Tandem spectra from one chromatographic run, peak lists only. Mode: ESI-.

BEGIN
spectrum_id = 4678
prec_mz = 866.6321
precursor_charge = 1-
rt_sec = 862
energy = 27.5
# mz|Relative
806.6053|10.7
520.3756|9.1
519.0600|10.2
443.6933|8.4
318.7600|8.0
303.2324|100.0
229.8570|7.2
91.9735|7.9
70.9939|6.7
END

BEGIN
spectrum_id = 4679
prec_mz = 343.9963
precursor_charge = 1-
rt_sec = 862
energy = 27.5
# mz|Relative
343.9946|67.2
340.4112|32.0
300.0055|100.0
256.0157|85.3
211.0612|26.2
164.1805|30.7
156.8182|28.8
118.9034|29.7
91.9732|47.7
51.9626|20.4
END

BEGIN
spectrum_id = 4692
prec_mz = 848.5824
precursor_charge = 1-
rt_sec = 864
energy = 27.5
# mz|Relative
780.5858|10.0
466.3314|12.3
331.3036|4.9
331.2642|100.0
91.9772|10.4
END

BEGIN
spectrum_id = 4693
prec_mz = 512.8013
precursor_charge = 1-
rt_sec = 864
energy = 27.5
# mz|Relative
94.5151|29.7
91.9758|100.0
69.5738|29.1
65.1694|27.8
62.4516|28.2
58.0555|28.1
END

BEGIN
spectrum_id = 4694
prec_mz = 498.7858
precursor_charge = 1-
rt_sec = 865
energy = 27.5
# mz|Relative
298.4618|39.4
244.3210|38.7
205.3247|43.0
132.6093|39.1
91.9752|100.0
70.8376|34.4
61.8888|34.1
59.6815|34.5
59.0339|35.4
END

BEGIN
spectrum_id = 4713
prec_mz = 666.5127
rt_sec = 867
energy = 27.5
# mz|Relative
622.3747|20.6
620.3630|23.9
530.4611|8.4
429.9348|8.8
418.3875|6.9
377.2096|12.7
288.2935|35.9
271.8489|6.9
241.2175|100.0
152.9969|45.1
113.9056|6.8
91.9783|6.0
91.9736|14.8
78.9596|19.2
63.9660|5.5
END

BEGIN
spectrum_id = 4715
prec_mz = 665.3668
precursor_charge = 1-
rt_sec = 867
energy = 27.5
# mz|Relative
665.3643|9.4
621.3748|100.0
621.2776|4.3
619.3590|67.5
529.4658|10.3
386.3471|5.8
241.2178|7.8
91.9740|17.2
85.1052|4.6
END

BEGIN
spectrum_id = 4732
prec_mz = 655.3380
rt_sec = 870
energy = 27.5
# mz|Relative
655.3321|58.0
375.2190|29.7
279.2151|25.4
273.2932|27.8
205.1319|24.7
91.9764|100.0
END

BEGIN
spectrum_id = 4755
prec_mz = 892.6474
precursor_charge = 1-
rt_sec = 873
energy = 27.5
# mz|Relative
650.2100|34.1
522.3951|52.1
517.9785|32.2
327.2328|100.0
283.2432|60.8
131.8490|27.7
91.9791|50.3
91.9732|75.1
END

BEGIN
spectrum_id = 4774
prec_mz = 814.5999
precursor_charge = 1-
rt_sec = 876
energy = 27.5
# mz|Relative
606.5916|3.0
552.3682|3.4
279.2331|100.0
279.2025|4.0
91.9736|11.0
END

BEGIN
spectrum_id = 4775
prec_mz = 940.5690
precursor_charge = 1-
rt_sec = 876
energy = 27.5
# mz|Relative
929.3586|9.4
804.5900|51.0
760.6765|9.7
517.5422|10.9
494.3605|22.0
487.9529|10.4
418.8261|9.1
327.2329|100.0
303.2333|33.3
283.2428|46.1
167.0995|8.6
112.9872|15.0
91.9790|15.1
91.9728|27.5
END

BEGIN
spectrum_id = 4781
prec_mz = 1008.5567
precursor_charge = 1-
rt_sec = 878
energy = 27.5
# mz|Relative
804.5908|70.3
494.3587|31.4
470.0183|15.9
327.2333|100.0
303.2314|20.3
283.2431|45.5
207.7615|15.7
112.9863|23.4
91.9787|44.3
91.9722|52.7
END

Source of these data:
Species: Mus musculus
MS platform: Thermo Q Exactive Orbitrap
Treatment: vehicle
Medium: control diet
Material: blood plasma
Sample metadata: chromatography: Reversed phase; Thermo Acclaim C30 (150 x 2.1mm,3um); sample source: Plasma; diet: ctrl
Study: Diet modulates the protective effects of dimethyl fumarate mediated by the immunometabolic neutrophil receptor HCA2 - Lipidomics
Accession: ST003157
